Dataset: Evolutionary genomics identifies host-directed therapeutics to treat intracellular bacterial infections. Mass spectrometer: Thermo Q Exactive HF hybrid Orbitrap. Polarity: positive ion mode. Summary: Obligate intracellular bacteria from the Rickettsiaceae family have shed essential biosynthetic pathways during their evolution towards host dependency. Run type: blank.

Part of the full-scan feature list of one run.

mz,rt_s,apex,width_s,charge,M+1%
144.9753,123,1.4e5,11,-,-
361.8986,123,1.2e5,11,-,-
360.9000,123,1.2e5,3,-,-
186.1851,123,1.1e5,2,-,-
183.0013,123,1.1e5,5,-,-
366.8913,123,1.1e5,8,-,-
211.9877,123,1.0e5,2,-,-
209.9457,123,8.2e4,4,-,-
214.0739,124,1.8e5,5,-,-
217.1071,124,1.1e5,9,-,-
139.9920,124,8.3e4,2,-,-
111.0553,124,1.0e5,11,-,-
174.1276,124,9.1e4,17,-,-
275.8888,124,8.4e4,3,-,-
84.0808,125,7.9e5,13,-,-
99.0137,125,3.3e5,6,-,-
382.9620,125,1.6e5,5,-,-
408.7872,125,8.8e4,2,-,-
200.0270,125,8.3e4,10,-,-
242.0110,125,4.4e5,5,-,-
275.2772,125,3.7e5,16,-,-
214.0694,125,1.3e5,8,-,-
157.9520,125,1.3e5,14,-,-
88.5091,125,8.7e4,14,-,-
262.2374,125,2.5e5,15,-,-
111.5219,125,1.9e5,7,-,-
188.2007,126,1.6e5,8,-,-
90.0085,126,1.5e5,5,-,-
183.1935,126,1.3e5,17,-,-
77.0390,127,2.9e5,5,-,-
115.9641,127,1.3e5,8,-,-
61.0398,128,9.9e5,18,-,-
110.5218,128,7.6e5,4,-,-
237.1694,128,1.3e5,16,-,-
379.8855,128,1.1e5,10,-,-
182.1902,128,7.0e5,12,-,-
230.2476,128,2.8e5,11,-,-
173.9563,128,9.7e4,4,-,-
196.1202,128,9.3e4,4,-,-
124.0757,128,8.1e4,9,-,-
639.8183,128,3.1e5,25,1,24
202.2165,128,9.7e4,5,-,-
77.0390,129,2.8e5,5,-,-
564.3586,129,9.2e4,5,-,-
214.0737,129,2.0e5,4,-,-
131.9617,129,8.2e4,4,-,-
214.0799,130,4.6e5,23,-,-
99.0137,130,3.2e5,2,-,-
134.0812,130,1.2e6,6,-,-
110.5219,130,5.6e5,2,-,-
106.0862,130,3.7e5,8,-,-
182.9763,130,3.0e5,12,-,-
112.9560,130,2.6e5,18,-,-
232.1906,130,1.8e5,10,-,-
224.9882,130,1.2e5,27,-,-
199.9667,130,1.7e5,9,-,-
422.9125,130,1.1e5,10,-,-
114.9564,130,1.0e5,9,-,-
343.9240,130,9.6e4,3,-,-
121.0232,130,8.3e4,4,-,-
199.9862,131,2.2e5,6,-,-
391.8625,131,9.8e4,12,-,-
616.7966,131,9.4e4,3,-,-
608.3839,131,9.3e4,6,-,-
204.9749,131,8.7e4,9,-,-
147.9772,131,8.3e4,4,-,-
212.1181,131,1.8e5,9,-,-
252.1803,131,1.0e5,3,-,-
298.1857,131,9.9e4,3,-,-
199.9229,131,8.2e4,7,-,-
110.5218,132,7.2e5,2,-,-
99.0137,132,2.5e5,2,-,-
146.9834,132,1.0e5,5,-,-
135.0844,132,8.1e4,7,-,-
83.0604,133,1.5e6,2,-,-
90.0549,133,3.2e5,238,-,-
107.9668,133,1.2e5,8,-,-
197.1671,133,1.1e5,12,-,-
186.9298,133,8.1e4,7,-,-
408.7872,133,1.1e5,51,-,-
83.0603,134,1.4e6,4,-,-
172.1696,134,9.5e4,42,-,-
183.0003,134,8.8e4,7,-,-
110.5218,134,5.5e5,2,-,-
182.9971,134,2.5e5,11,-,-
98.0600,134,1.0e5,21,-,-
200.2005,134,8.5e4,33,-,-
148.1120,134,8.4e4,6,-,-
218.1536,135,1.1e5,17,-,-
90.0084,135,8.5e4,12,-,-
214.0737,135,1.8e5,6,-,-
212.1488,135,8.7e4,11,-,-
184.5397,135,1.4e5,9,-,-
130.5332,135,9.2e4,5,-,-
214.1006,136,5.7e5,9,-,-
214.1009,136,4.6e5,12,-,-
214.1051,136,2.1e5,30,-,-
214.0698,136,1.4e5,3,-,-
214.0302,137,1.6e5,7,-,-
173.9564,137,9.2e4,2,-,-
